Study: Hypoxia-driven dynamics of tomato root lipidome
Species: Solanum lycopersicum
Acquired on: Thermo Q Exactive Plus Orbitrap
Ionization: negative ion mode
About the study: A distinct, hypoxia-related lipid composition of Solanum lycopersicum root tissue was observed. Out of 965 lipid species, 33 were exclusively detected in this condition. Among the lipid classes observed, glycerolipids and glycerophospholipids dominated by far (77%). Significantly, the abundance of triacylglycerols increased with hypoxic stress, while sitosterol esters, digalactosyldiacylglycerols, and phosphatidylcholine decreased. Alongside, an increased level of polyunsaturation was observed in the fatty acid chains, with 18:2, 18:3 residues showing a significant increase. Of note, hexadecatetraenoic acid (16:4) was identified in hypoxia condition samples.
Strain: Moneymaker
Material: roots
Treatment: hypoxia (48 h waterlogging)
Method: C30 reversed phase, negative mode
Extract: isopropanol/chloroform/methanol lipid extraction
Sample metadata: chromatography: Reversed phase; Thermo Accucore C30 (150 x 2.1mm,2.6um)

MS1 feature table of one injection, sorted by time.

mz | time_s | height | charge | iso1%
112.980 | 970 | 1.8e5 | - | -
127.039 | 970 | 1.1e5 | - | -
111.007 | 970 | 7.5e4 | - | -
677.584 | 970 | 6.9e4 | 1 | 57
756.555 | 972 | 1.8e5 | 1 | 44
112.945 | 973 | 1.2e5 | - | -
951.627 | 973 | 8.5e4 | 1 | 53
165.040 | 975 | 1.1e5 | - | -
239.060 | 976 | 1.7e5 | - | -
223.028 | 976 | 7.6e4 | - | -
313.079 | 976 | 7.2e4 | - | -
979.521 | 976 | 5.6e4 | 1 | 62
856.608 | 977 | 2.7e5 | 1 | 53
814.558 | 977 | 1.0e5 | 1 | 55
870.623 | 978 | 5.3e4 | - | -
581.527 | 979 | 6.6e4 | 1 | 38
813.575 | 980 | 1.0e5 | - | -
112.998 | 980 | 6.5e4 | - | -
989.642 | 981 | 3.8e5 | 1 | 52
146.922 | 981 | 3.1e5 | - | -
698.504 | 982 | 1.9e5 | - | -
863.566 | 985 | 1.0e5 | 1 | 72
580.495 | 985 | 1.0e5 | 1 | 38
113.024 | 985 | 6.9e4 | - | -
134.893 | 990 | 3.2e5 | - | -
101.932 | 990 | 3.1e5 | - | -
977.642 | 990 | 1.6e5 | 1 | 56
248.960 | 990 | 1.3e5 | - | -
158.967 | 990 | 8.4e4 | - | -
839.589 | 991 | 6.1e4 | 1 | 48
705.513 | 991 | 5.3e4 | - | -
115.961 | 993 | 5.5e4 | - | -
341.858 | 995 | 2.9e5 | - | -
130.928 | 995 | 2.3e5 | - | -
112.998 | 995 | 9.0e4 | - | -
756.509 | 995 | 8.3e4 | 1 | 39
158.909 | 995 | 8.1e4 | - | -
331.829 | 995 | 6.7e4 | - | -
779.605 | 995 | 6.6e4 | - | -
159.041 | 995 | 6.0e4 | - | -
200.858 | 996 | 6.0e5 | - | -
342.855 | 996 | 4.0e5 | - | -
259.901 | 996 | 2.6e5 | - | -
343.852 | 996 | 1.1e5 | - | -
340.860 | 996 | 1.1e5 | - | -
158.980 | 996 | 7.8e4 | - | -
322.798 | 996 | 6.9e4 | - | -
260.899 | 996 | 6.7e4 | - | -
710.519 | 996 | 6.3e4 | 1 | 37
332.827 | 998 | 1.4e5 | - | -
201.858 | 998 | 1.4e5 | - | -
642.532 | 998 | 1.1e5 | 1 | 48
158.968 | 998 | 1.1e5 | - | -
117.918 | 999 | 4.0e5 | - | -
844.608 | 999 | 3.7e5 | 1 | 51
712.574 | 999 | 2.2e5 | 1 | 53
112.981 | 999 | 1.7e5 | - | -
115.915 | 999 | 9.4e4 | - | -
274.896 | 999 | 7.1e4 | - | -
113.023 | 1001 | 2.6e5 | - | -
826.553 | 1001 | 2.0e5 | 1 | 59
699.499 | 1001 | 1.7e5 | 1 | 49
256.906 | 1001 | 1.4e5 | - | -
814.606 | 1001 | 1.0e5 | 1 | 56
780.561 | 1001 | 8.2e4 | 1 | 45
749.534 | 1003 | 5.3e5 | 1 | 43
226.978 | 1003 | 3.5e5 | - | -
251.885 | 1003 | 5.6e4 | - | -
158.892 | 1004 | 6.6e4 | - | -
144.928 | 1004 | 5.5e4 | - | -
112.945 | 1006 | 1.8e5 | - | -
127.039 | 1006 | 1.1e5 | - | -
704.524 | 1006 | 1.0e5 | 1 | 32
115.879 | 1006 | 9.1e4 | - | -
687.497 | 1006 | 5.8e4 | - | -
738.508 | 1007 | 5.7e4 | - | -
314.861 | 1007 | 5.5e4 | - | -
956.676 | 1011 | 2.1e5 | 1 | 57
146.922 | 1012 | 2.7e5 | - | -
768.555 | 1014 | 4.4e5 | 1 | 46
891.469 | 1014 | 1.1e5 | 1 | 54
112.998 | 1014 | 7.5e4 | - | -
643.179 | 1016 | 3.0e5 | 1 | 49
521.340 | 1016 | 9.9e4 | 1 | 43
930.660 | 1016 | 9.4e4 | 1 | 43
159.041 | 1016 | 6.9e4 | - | -
629.127 | 1017 | 6.1e4 | - | -
597.189 | 1019 | 3.2e5 | 1 | 36
437.206 | 1019 | 1.5e5 | - | -
583.137 | 1019 | 9.3e4 | 1 | 39
806.592 | 1019 | 5.7e4 | - | -
112.946 | 1020 | 1.8e5 | - | -
112.998 | 1020 | 9.6e4 | - | -
193.038 | 1020 | 7.2e4 | - | -
185.118 | 1020 | 5.8e4 | - | -
115.915 | 1022 | 1.1e5 | - | -
257.909 | 1022 | 8.4e4 | - | -
112.980 | 1024 | 2.0e5 | - | -
844.608 | 1025 | 4.9e5 | 1 | 49
112.990 | 1025 | 8.2e4 | - | -
